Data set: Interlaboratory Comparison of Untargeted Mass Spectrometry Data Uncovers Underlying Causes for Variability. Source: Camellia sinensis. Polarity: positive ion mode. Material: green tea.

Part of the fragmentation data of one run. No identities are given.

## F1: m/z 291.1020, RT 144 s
(139.040,100) (123.045,46) (165.055,23) (147.045,17) (207.065,15) (140.043,10) (124.049,4) (273.074,3) (249.076,3) (151.040,3) (163.039,3) (169.051,3) (161.060,2) (208.069,2) (179.071,2) (166.059,2)

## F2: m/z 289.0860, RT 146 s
(139.040,100) (123.045,23) (165.055,11) (205.050,9) (163.040,9) (140.043,8) (147.045,8) (151.039,7) (207.065,7) (179.071,4) (271.061,2)

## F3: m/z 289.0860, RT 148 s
(139.040,100) (123.045,26) (165.055,12) (147.045,10) (163.040,8) (207.065,8) (140.044,7) (205.049,7) (151.040,6) (179.073,3)

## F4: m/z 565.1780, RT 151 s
(427.103,100) (511.124,97) (529.135,97) (547.145,82) (409.092,81) (499.124,59) (469.113,58) (481.113,57) (445.111,54) (457.112,53) (397.092,51) (379.082,46) (493.114,43) (451.103,34) (512.127,31) (530.138,30) (548.149,25) (428.106,25) (415.103,23) (475.109,22) (391.082,21) (439.103,20) (410.095,19) (482.116,18) (500.127,17) (325.071,17) (421.092,16) (470.117,16)

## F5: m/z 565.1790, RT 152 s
(427.103,100) (511.125,69) (409.092,68) (529.135,51) (547.146,36) (481.113,33) (499.124,33) (428.106,25) (379.082,24) (512.127,21) (391.082,17) (410.096,17) (493.114,15) (445.109,15) (530.138,15) (475.116,15) (457.112,14) (548.149,11) (325.071,10) (482.116,9) (500.128,9) (433.093,9) (469.114,8) (397.092,7) (355.082,7) (463.102,6) (380.085,6) (429.107,5)

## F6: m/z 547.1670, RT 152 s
(427.104,100) (511.124,84) (529.133,61) (481.114,60) (409.092,58) (499.125,40) (379.082,30) (428.105,29) (512.127,27) (493.111,21) (530.140,19) (482.116,17) (391.080,15) (410.096,13) (469.114,12) (397.093,11) (451.105,11) (500.129,11) (457.109,11) (349.069,10) (463.102,10) (433.094,8) (325.068,7) (445.100,7) (475.104,7) (380.083,7) (513.125,5) (494.122,5)

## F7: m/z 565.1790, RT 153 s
(427.103,100) (511.123,71) (409.092,68) (529.134,48) (547.145,35) (499.122,35) (481.113,34) (379.082,27) (428.106,25) (512.128,22) (457.113,19) (445.108,19) (493.114,19) (391.081,19) (530.138,16) (410.096,16) (397.091,13) (469.113,12) (548.150,11) (500.128,10) (482.116,10) (325.073,9) (475.125,9) (433.093,9) (451.103,8) (380.086,7) (355.083,7) (439.105,6)

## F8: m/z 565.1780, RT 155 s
(529.135,100) (511.124,95) (427.103,85) (547.145,79) (409.092,75) (469.113,72) (397.092,67) (499.124,61) (445.112,59) (457.112,55) (481.114,55) (379.081,49) (493.113,48) (451.102,36) (530.138,32) (512.127,27) (415.103,26) (548.148,23) (475.106,23) (391.081,23) (439.102,23) (410.094,20) (421.091,20) (470.116,20) (428.105,19) (325.071,18) (433.092,17) (500.127,17)

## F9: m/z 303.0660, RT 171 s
(139.039,100) (179.036,53) (151.039,26) (153.019,17) (123.045,10) (287.053,10) (163.038,9) (147.047,9) (203.036,9) (137.060,8) (181.047,8) (165.020,8) (214.008,8) (223.941,8) (174.968,8) (153.057,5) (208.974,5) (247.063,5) (192.990,5) (165.055,5)

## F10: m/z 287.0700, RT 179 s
(139.039,100) (121.029,41) (153.019,34) (163.040,27) (205.051,16) (123.044,9) (151.040,8) (140.045,8) (168.919,5) (179.071,5) (165.053,4) (207.063,4) (127.041,4) (249.046,3) (196.134,3) (170.912,2) (158.085,2) (122.032,2) (162.033,2) (241.052,2) (111.009,2)

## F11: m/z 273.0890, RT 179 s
(195.940,100) (165.940,57) (123.044,44) (179.938,39) (150.952,36) (139.039,29) (197.943,23) (193.931,20) (149.944,20) (202.123,18) (133.949,17) (258.161,10) (196.942,9) (244.147,9) (192.958,8) (201.136,8) (212.906,8) (189.995,8) (131.050,8) (227.959,7) (219.151,7) (233.986,7) (151.038,7) (176.990,6) (191.939,6) (175.922,6) (129.103,5) (151.952,5)

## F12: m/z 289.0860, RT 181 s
(139.039,100) (231.065,23) (205.051,10) (163.039,10) (123.044,10) (140.042,8) (151.040,5) (153.018,5) (232.068,5) (273.079,4) (121.034,3) (165.053,3) (203.070,3) (271.061,3) (231.020,3) (214.946,3) (147.044,3) (179.075,3) (191.143,2) (246.124,2) (247.062,2) (229.051,2)

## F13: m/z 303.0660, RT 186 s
(139.039,100) (265.089,46) (288.128,22) (165.087,21) (257.045,17) (201.095,14) (153.018,12) (247.064,12) (229.050,9) (287.047,8) (147.040,8) (163.039,8)

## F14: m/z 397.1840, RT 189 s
(273.112,100) (354.147,51) (137.060,42) (351.123,37) (379.155,25) (243.102,18) (274.114,16) (213.091,14) (336.138,11) (335.127,11) (349.143,10) (151.075,9) (355.148,9) (352.125,9) (318.051,9) (337.141,8) (367.147,8) (380.156,8) (353.137,7) (255.103,6) (307.093,6) (339.121,6) (367.166,5) (361.140,5) (334.120,5) (321.112,5) (244.105,5) (309.111,5)

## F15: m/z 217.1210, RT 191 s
(155.071,100) (177.091,96) (173.082,69) (111.045,51) (134.957,11) (101.061,8) (83.049,8) (156.075,8) (199.096,7) (174.084,7) (136.932,6) (127.077,6) (178.946,4) (129.056,4) (112.049,4) (189.092,3) (89.060,3) (175.076,3) (85.064,3) (139.003,2) (113.057,2) (83.086,2) (89.024,2)

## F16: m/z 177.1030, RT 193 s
(98.962,100) (107.002,85) (139.002,69) (162.068,59) (151.073,45) (137.966,38) (117.071,35) (134.957,32) (121.103,31) (97.995,31) (163.067,30) (115.999,28) (135.120,26) (98.985,25) (153.070,21) (76.999,20) (116.007,20) (145.029,18) (145.064,18) (95.974,17) (134.074,17) (147.045,17) (120.993,16) (95.086,15) (96.960,15) (149.023,15) (108.089,15) (134.095,13)

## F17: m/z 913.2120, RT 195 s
(301.071,100) (285.076,59) (471.094,38) (289.068,37) (439.101,29) (609.124,27) (123.045,26) (455.100,24) (139.040,17) (302.076,16) (593.124,15) (423.104,15) (440.105,14) (303.085,12) (163.040,12) (472.097,12) (443.099,10) (456.101,8) (459.087,8) (273.078,8) (286.080,8) (319.087,6) (151.039,6) (153.022,6) (290.071,5) (573.133,5) (424.138,5) (594.138,5)

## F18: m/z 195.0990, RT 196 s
(138.067,100) (113.965,51) (179.106,20) (72.937,15) (135.117,10) (135.045,9) (107.085,7) (139.071,7) (133.103,7) (110.073,5) (155.974,5) (133.948,5) (71.952,4) (124.075,4) (161.096,4) (114.947,4) (113.942,4) (111.986,4) (114.968,3) (118.925,3) (115.961,2) (93.069,2) (134.957,2)

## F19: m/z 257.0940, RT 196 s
(107.050,100) (178.946,28) (179.965,27) (136.932,25) (134.957,23) (131.049,9) (111.010,7) (108.053,7) (173.061,5) (101.950,5) (255.070,4) (229.087,4) (147.086,4) (219.100,3) (255.054,3) (231.062,3) (216.980,3) (229.050,3) (147.077,2) (147.044,2) (181.962,2) (139.040,2)

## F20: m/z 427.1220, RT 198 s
(107.050,100) (139.040,66) (153.019,34) (275.092,25) (265.088,14) (151.039,12) (108.053,9) (257.082,8) (349.010,7) (409.131,6) (140.046,6) (411.169,6) (337.110,5) (149.058,5) (154.021,5) (264.083,5) (307.102,4) (276.097,4) (325.119,4) (123.041,4) (179.099,3) (303.090,3) (230.916,2) (197.114,2) (309.109,2) (390.012,2) (324.103,2) (296.090,2)

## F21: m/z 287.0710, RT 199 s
(139.040,100) (163.040,23) (205.051,13) (179.071,10) (140.044,9) (151.039,6) (164.044,5) (111.009,4) (247.060,4) (269.083,3) (271.062,3) (123.045,3) (153.020,3) (249.054,3) (147.045,3) (162.030,3) (168.918,3) (206.054,2) (165.054,2) (127.039,2) (203.001,2)

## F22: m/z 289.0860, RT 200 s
(139.040,100) (163.040,21) (205.051,19) (140.043,8) (151.040,7) (179.070,7) (271.058,4) (111.009,4) (247.060,3) (179.035,3) (123.044,3) (153.019,2) (164.046,2)

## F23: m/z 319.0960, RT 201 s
(151.043,100) (139.041,56) (263.055,39) (137.060,39) (193.021,34) (279.133,32) (150.950,30) (312.127,27) (261.088,26) (139.965,25) (151.951,25) (311.140,25) (277.084,24) (279.027,23) (240.931,23) (301.147,23) (181.053,23) (217.049,22) (275.056,22) (201.011,21) (163.041,21) (177.056,21) (319.100,21) (279.039,20) (182.931,20) (197.049,19) (158.998,19) (161.067,18)

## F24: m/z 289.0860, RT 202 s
(139.040,100) (205.050,25) (163.039,22) (247.061,9) (179.072,9) (151.040,8) (140.043,6) (111.009,5) (271.059,4) (206.056,4) (164.041,4) (123.045,4) (229.051,3) (179.031,3)

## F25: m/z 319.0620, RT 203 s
(167.035,100) (147.045,19) (165.056,19) (168.036,9) (123.044,8) (301.036,6) (168.045,6) (139.041,6) (163.987,5) (163.074,5) (301.070,4) (199.933,4) (197.046,3) (274.087,3) (303.030,3) (303.045,3) (125.028,3) (279.089,3) (179.033,3) (191.068,3) (179.062,3) (283.134,3) (158.999,2) (181.046,2) (243.034,2) (273.040,2) (111.080,2) (153.938,2)

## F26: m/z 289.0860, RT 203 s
(139.040,100) (205.050,33) (163.040,22) (179.071,10) (151.040,9) (247.059,8) (140.044,8) (111.009,6) (271.059,6) (206.054,4) (164.045,4) (123.044,4) (229.050,3) (179.034,3)

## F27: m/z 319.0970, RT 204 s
(167.034,100) (147.045,25) (165.055,20) (123.045,17) (139.039,11) (168.039,8) (177.056,7) (197.044,7) (233.015,7) (163.037,6) (179.037,5) (289.069,5) (153.941,5) (291.102,4) (153.018,4) (289.083,4) (301.033,4) (301.074,4) (151.043,4) (303.036,3) (240.994,3) (165.091,3) (119.053,3) (199.933,3) (162.975,3) (163.073,3) (243.031,3) (151.076,3)

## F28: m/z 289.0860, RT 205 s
(139.040,100) (205.051,27) (163.040,24) (179.069,12) (140.045,9) (123.046,9) (151.040,8) (147.045,7) (271.058,7) (164.045,6) (177.058,5) (229.051,4) (214.945,4) (111.010,4) (165.056,4) (261.041,3) (206.055,3) (247.065,3) (165.089,3) (145.028,3) (170.915,3) (179.035,2) (139.109,2) (208.954,2) (249.043,2)

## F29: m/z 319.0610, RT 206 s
(131.051,100) (233.013,56) (189.025,37) (177.058,32) (139.042,28) (167.036,27) (258.148,23) (289.068,20) (147.047,20) (151.040,17) (163.041,16) (311.024,11) (273.037,10) (103.054,10) (291.106,10) (261.055,9) (150.950,9) (135.114,9) (233.083,9) (173.973,9) (149.061,8) (234.011,8) (289.082,8) (153.013,8) (165.023,8) (285.006,7) (123.046,7) (221.081,7)

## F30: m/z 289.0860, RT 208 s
(139.040,100) (205.049,30) (163.040,22) (123.046,14) (214.951,11) (140.039,11) (147.047,10) (165.055,9) (151.037,8) (206.056,8) (200.056,7) (179.072,7) (207.064,6) (208.951,6) (229.051,6) (271.066,5) (206.934,5) (111.008,5) (261.085,5) (252.079,4) (165.910,4) (170.916,4) (249.035,4) (151.045,4) (207.025,3) (161.060,3) (251.048,3) (171.918,3)

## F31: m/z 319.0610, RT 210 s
(233.014,100) (139.039,93) (177.056,87) (207.000,59) (145.030,54) (151.040,49) (163.043,49) (189.023,49) (289.073,40) (199.932,37) (153.020,35) (147.048,33) (240.931,29) (131.056,27) (150.956,26) (242.011,22) (305.060,22) (234.016,20) (165.915,18) (122.108,16) (278.279,16) (140.042,16) (153.936,14) (257.041,14) (176.990,14) (152.949,13) (167.033,13) (273.033,13)

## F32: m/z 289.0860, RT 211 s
(139.040,100) (205.051,31) (163.041,23) (123.044,19) (179.071,13) (165.058,10) (111.009,9) (212.937,7) (207.061,6) (247.061,6) (153.019,6) (214.950,5) (271.062,5) (151.041,5) (140.042,4) (206.048,4) (229.050,4) (170.918,4) (249.046,4) (165.017,4) (243.057,4) (136.933,3) (248.000,3) (248.062,3) (123.118,3) (245.083,3) (203.060,2) (262.050,2)

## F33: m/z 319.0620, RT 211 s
(283.134,100) (301.145,28) (284.135,22) (139.041,22) (257.043,18) (289.076,16) (233.017,14) (163.033,13) (153.021,12) (308.122,11) (151.042,11) (147.042,11) (177.058,9) (227.979,9) (145.105,9) (121.104,9) (213.126,9) (203.028,9) (67.052,8) (155.900,8) (157.068,8) (273.038,8) (245.088,8) (227.067,7) (291.057,7) (199.070,7) (275.057,7) (189.095,7)

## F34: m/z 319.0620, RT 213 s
(283.131,100) (284.137,47) (301.146,43) (139.038,35) (147.046,27) (81.070,22) (163.984,20) (163.039,20) (302.134,18) (151.035,18) (257.047,17) (230.998,16) (152.045,15) (263.076,14) (231.066,14) (282.158,14) (123.117,13) (150.951,13) (207.101,13) (215.048,13) (145.102,13) (305.248,12) (278.098,12) (273.036,11) (276.042,11) (151.045,11) (275.061,11) (174.114,11)

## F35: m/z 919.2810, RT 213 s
(309.098,100) (303.050,42) (147.045,40) (145.050,21) (310.101,19) (291.087,16) (85.029,11) (163.061,10) (455.155,8) (304.054,7) (129.055,6) (127.040,6) (611.143,4) (273.097,3) (179.056,3) (148.048,3) (147.067,3) (311.104,3) (419.134,3) (293.103,3) (255.086,3) (292.090,3) (456.159,2) (165.056,2) (231.066,2) (133.050,2)

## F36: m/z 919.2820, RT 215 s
(309.098,100) (147.045,48) (303.051,47) (145.050,21) (310.100,18) (291.088,15) (85.029,10) (455.155,9) (163.061,8) (304.053,8) (127.040,6) (129.055,5) (148.049,4) (179.056,4) (611.142,4) (311.103,3) (293.102,3) (165.056,3) (309.148,3) (273.097,3) (292.091,2) (255.088,2) (419.135,2) (133.049,2)

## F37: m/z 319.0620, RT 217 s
(167.036,100) (259.080,72) (179.035,31) (197.045,24) (131.051,23) (137.059,23) (168.039,22) (151.040,22) (297.116,21) (165.054,19) (242.003,18) (140.031,17) (275.086,17) (283.136,16) (147.042,16) (163.989,16) (163.077,15) (139.038,15) (283.060,15) (169.055,15) (195.022,14) (199.942,13) (281.115,12) (301.063,12) (244.041,12) (226.013,11) (255.027,11) (289.087,11)

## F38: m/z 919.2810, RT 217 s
(309.096,100) (303.050,79) (311.112,62) (147.044,40) (145.050,34) (85.029,15) (310.100,14) (127.039,11) (163.062,11) (304.048,10) (149.060,10) (293.102,9) (291.084,9) (312.115,8) (129.056,8) (147.065,7) (148.047,6) (455.152,6) (275.093,5) (179.057,5) (107.051,5) (291.098,4) (304.072,4) (335.113,4) (465.099,4) (273.097,4) (309.141,3) (133.048,3)

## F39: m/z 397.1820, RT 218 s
(273.113,100) (137.062,48) (354.149,42) (379.153,35) (351.123,23) (243.103,22) (349.140,18) (274.116,17) (213.096,14) (325.104,12) (151.077,11) (139.039,10) (355.156,10) (161.060,10) (329.120,9) (334.119,8) (383.151,8) (361.140,8) (217.086,7) (308.079,7) (321.115,7) (353.137,7) (352.130,6) (336.126,6) (225.094,6) (167.067,6) (307.100,6) (151.036,6)

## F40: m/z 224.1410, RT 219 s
(165.056,100) (93.071,35) (121.066,29) (97.969,15) (101.951,13) (141.959,13) (167.068,8) (166.059,8) (79.054,7) (119.049,6) (137.964,4) (91.055,4) (122.067,3) (138.974,3) (98.972,2)

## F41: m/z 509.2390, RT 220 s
(207.103,100) (137.061,72) (189.091,67) (355.153,63) (195.104,52) (311.128,50) (337.144,47) (175.075,46) (297.113,40) (151.076,36) (161.061,36) (285.113,26) (479.209,22) (163.077,21) (367.157,19) (277.090,19) (309.115,18) (338.152,17) (265.085,14) (368.158,13) (190.096,12) (298.126,12) (491.208,11) (323.134,11) (461.193,10) (299.128,10) (283.101,10) (317.138,10)

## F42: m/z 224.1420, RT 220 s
(165.056,100) (93.071,32) (121.065,23) (166.060,13) (101.951,9) (141.958,8) (79.053,8) (97.969,8) (182.963,5) (167.072,4) (119.046,4) (94.072,4) (91.054,3) (137.962,3) (122.068,3) (103.052,2) (167.058,2) (80.061,2)

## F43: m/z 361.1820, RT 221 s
(181.087,100) (189.092,82) (285.113,43) (167.071,43) (315.124,30) (317.137,28) (257.118,16) (163.076,15) (311.131,14) (253.086,13) (190.095,13) (151.076,13) (283.097,12) (343.155,12) (137.060,11) (207.102,11) (182.091,11) (161.061,10) (157.065,9) (165.092,9) (279.102,9) (283.133,9) (177.091,8) (286.117,8) (225.090,7) (153.056,7) (251.105,7) (299.127,7)

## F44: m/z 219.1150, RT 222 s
(189.092,100) (201.092,41) (174.068,32) (159.081,29) (134.957,20) (190.094,17) (157.066,17) (131.086,15) (136.933,13) (175.076,13) (141.072,10) (169.065,10) (186.066,9) (129.072,8) (158.072,8) (135.119,7) (191.106,7) (178.122,6) (202.094,6) (170.071,5) (119.051,5) (160.082,4) (178.948,3) (176.081,3) (186.078,3) (191.071,3) (163.040,3) (161.132,3)

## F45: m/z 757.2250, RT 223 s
(147.046,100) (309.098,100) (303.051,61) (291.087,20) (310.101,19) (129.055,18) (85.029,13) (304.054,10) (455.155,10) (148.049,10) (293.102,5) (165.055,5) (71.049,5) (292.090,4) (311.104,3) (147.077,3) (456.160,2)

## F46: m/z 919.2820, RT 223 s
(309.098,100) (303.050,57) (147.044,49) (145.049,32) (455.159,17) (291.087,17) (163.061,14) (310.094,12) (85.029,10) (129.054,8) (304.056,8) (165.054,8) (291.107,8) (231.063,7) (310.107,7) (456.172,7) (611.155,6) (147.068,6) (145.060,6) (293.083,6) (139.044,6) (456.152,4) (179.054,4) (419.126,4) (405.104,3) (273.082,3) (255.086,3) (273.099,3)

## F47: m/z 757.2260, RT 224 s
(309.098,100) (147.046,97) (303.051,64) (291.087,22) (310.101,19) (129.055,18) (85.029,12) (148.048,11) (304.053,10) (455.156,9) (165.055,5) (293.100,4) (71.049,4) (292.091,4) (311.103,3) (456.159,2)

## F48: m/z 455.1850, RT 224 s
(139.040,100) (289.072,94) (147.044,29) (290.073,14) (151.040,10) (121.101,9) (163.040,8) (129.055,8) (85.029,7) (140.043,7) (231.099,6) (301.071,5) (287.127,5) (149.096,4) (205.050,4) (71.049,4) (93.071,3) (291.075,3) (231.111,3) (107.087,3) (385.074,3) (259.133,3) (437.162,3) (287.055,3) (291.092,3) (153.020,3) (165.056,3) (309.097,2)

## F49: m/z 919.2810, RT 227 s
(309.097,100) (303.050,88) (147.045,81) (145.050,27) (291.087,16) (304.053,16) (310.100,15) (85.029,13) (163.061,11) (148.049,8) (455.154,7) (127.039,7) (129.056,6) (611.140,5) (179.056,5) (165.055,5) (293.101,5) (147.067,4) (273.099,3) (255.087,3) (292.091,3) (133.050,3) (456.158,2) (97.028,2) (146.053,2)

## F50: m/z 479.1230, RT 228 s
(147.044,100) (319.047,27) (319.076,16) (347.072,15) (315.124,14) (139.041,13) (329.059,12) (167.068,12) (320.053,12) (303.046,11) (137.059,10) (347.057,9) (325.059,8) (163.040,8) (95.049,8) (331.052,6) (304.044,6) (380.118,6) (317.105,6) (285.114,6) (341.003,6) (425.030,6) (407.086,6) (401.048,5) (346.100,5) (463.214,5) (309.095,5) (396.079,5)

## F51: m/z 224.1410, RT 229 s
(165.054,100) (93.071,42) (121.066,29) (101.951,17) (97.969,15) (166.059,11) (141.959,9) (79.055,7) (119.051,6) (167.067,5) (138.969,4) (182.962,4) (58.064,3) (142.974,3) (122.066,3) (98.969,3) (137.966,3) (183.958,3) (91.053,2) (94.074,2) (97.996,2) (121.103,2)
